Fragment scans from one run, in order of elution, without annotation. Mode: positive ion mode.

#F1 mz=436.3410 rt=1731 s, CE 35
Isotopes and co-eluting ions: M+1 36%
390.9934 <100>

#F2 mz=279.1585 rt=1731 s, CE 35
148.9345 <30>  167.0542 <5>  204.7983 <100>  237.7536 <5>  261.1209 <6>

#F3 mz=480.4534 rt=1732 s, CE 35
333.0301 <20>  398.9755 <35>  425.9445 <18>  434.1902 <31>  438.7213 <17>  452.1904 <26>  462.0608 <100>  463.1721 <69>
464.3050 <24>

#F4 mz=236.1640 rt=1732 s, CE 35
151.0869 <10>  165.9801 <100>

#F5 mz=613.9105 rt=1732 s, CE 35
252.1989 <100>  297.0573 <44>  358.2233 <33>  385.2736 <35>  520.8210 <44>  573.5977 <59>  596.2300 <77>

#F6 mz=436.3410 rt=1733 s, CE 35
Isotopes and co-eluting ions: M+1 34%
391.0382 <100>

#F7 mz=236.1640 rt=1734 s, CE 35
150.9812 <8>  165.9591 <100>

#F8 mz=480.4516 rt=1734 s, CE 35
214.2707 <25>  263.0090 <100>  349.0539 <27>  381.0076 <12>  421.2074 <59>  434.9828 <25>  438.5171 <14>  442.6692 <22>
444.5359 <56>  454.1209 <14>  462.2881 <42>

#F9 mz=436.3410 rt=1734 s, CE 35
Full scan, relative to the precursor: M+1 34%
391.0315 <18>  392.1452 <100>

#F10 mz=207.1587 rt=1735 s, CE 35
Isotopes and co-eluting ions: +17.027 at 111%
88.9726 <20>  133.0561 <52>  145.0886 <29>  151.0179 <100>  189.0267 <10>

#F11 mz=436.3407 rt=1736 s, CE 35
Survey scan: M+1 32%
149.0505 <5>  391.1350 <100>

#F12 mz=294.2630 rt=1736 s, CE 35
249.1638 <100>  275.8424 <6>  276.7375 <5>

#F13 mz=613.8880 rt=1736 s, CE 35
284.0474 <23>  492.2280 <24>  568.0026 <17>  596.3935 <100>

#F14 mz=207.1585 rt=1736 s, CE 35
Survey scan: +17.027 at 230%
89.0399 <22>  133.0287 <52>  145.0339 <32>  150.9871 <100>  165.8208 <5>  189.0263 <12>

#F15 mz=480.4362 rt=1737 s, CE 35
153.1652 <30>  255.0256 <31>  391.1254 <46>  417.3295 <20>  434.0919 <78>  436.7887 <22>  462.0482 <83>  463.2994 <100>

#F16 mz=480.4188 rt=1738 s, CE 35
250.8957 <57>  381.2074 <28>  408.0532 <38>  420.1360 <19>  433.6562 <22>  439.0599 <33>  461.9226 <45>  463.1523 <100>

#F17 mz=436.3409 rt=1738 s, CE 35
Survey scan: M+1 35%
149.0904 <4>  391.8647 <100>  418.7077 <4>

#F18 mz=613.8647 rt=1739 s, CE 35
356.2032 <100>  357.2863 <87>  567.8847 <57>  596.0168 <69>  597.2669 <58>  598.1068 <24>

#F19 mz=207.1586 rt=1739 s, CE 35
88.8882 <25>  132.9638 <55>  145.1171 <28>  151.0451 <100>  189.1917 <11>

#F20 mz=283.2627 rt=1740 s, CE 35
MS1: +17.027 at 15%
81.0345 <5>  94.9507 <24>  97.0538 <5>  108.9429 <13>  121.0050 <8>  123.1245 <7>  135.1130 <17>  136.9901 <5>
149.1801 <22>  150.9900 <11>  163.0600 <8>  177.1088 <6>  205.1870 <4>  213.1469 <7>  237.1221 <10>  241.1448 <11>
265.2015 <100>  267.0986 <15>

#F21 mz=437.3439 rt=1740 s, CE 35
392.2153 <100>  420.1989 <6>

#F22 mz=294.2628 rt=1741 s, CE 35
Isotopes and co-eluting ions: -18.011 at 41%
249.1200 <100>  276.0604 <4>

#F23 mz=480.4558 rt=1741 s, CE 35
365.6652 <13>  408.0630 <56>  434.8047 <44>  438.3416 <17>  440.2038 <34>  462.3798 <100>  463.1066 <59>  464.1806 <26>

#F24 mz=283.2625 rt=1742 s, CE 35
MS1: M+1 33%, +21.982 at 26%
95.0185 <16>  109.0543 <15>  121.0679 <9>  123.1122 <10>  135.0159 <18>  142.8830 <5>  149.0043 <17>  151.1166 <5>
163.1507 <8>  165.0395 <5>  169.1863 <5>  176.9635 <4>  191.1643 <5>  213.2361 <7>  241.1529 <12>  247.3068 <44>
265.2128 <100>  267.0579 <5>

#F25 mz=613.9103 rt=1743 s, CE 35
269.0873 <46>  500.9709 <47>  578.6354 <28>  595.5617 <61>  597.2950 <100>

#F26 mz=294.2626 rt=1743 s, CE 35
249.0694 <100>  252.8041 <6>  275.9082 <5>

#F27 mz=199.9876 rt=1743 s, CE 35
111.0669 <6>  158.8395 <100>  182.1601 <7>  183.0517 <21>

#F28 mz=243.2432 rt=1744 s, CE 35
134.8642 <8>  170.9835 <19>  187.2361 <4>  196.7980 <11>  198.1381 <100>  200.9228 <29>  201.9882 <31>  225.1884 <77>
226.0564 <5>  226.9760 <4>  229.1487 <5>

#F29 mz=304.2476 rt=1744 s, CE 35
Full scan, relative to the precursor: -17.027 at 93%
107.0108 <4>  199.0668 <13>  218.7930 <8>  258.7274 <5>  262.9045 <43>  263.7953 <5>  268.1294 <8>  280.9398 <7>
286.3280 <53>  287.0481 <100>  288.0399 <4>

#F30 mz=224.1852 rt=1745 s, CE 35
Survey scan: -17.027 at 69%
178.1485 <5>  182.8357 <65>  200.7891 <9>  206.0358 <12>  207.0658 <100>  208.0480 <14>

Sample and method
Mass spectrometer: LTQ-FT (Thermo Fisher Scientific)
Sample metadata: blank injection
Project: LC-MS analysis of parsley
Accession: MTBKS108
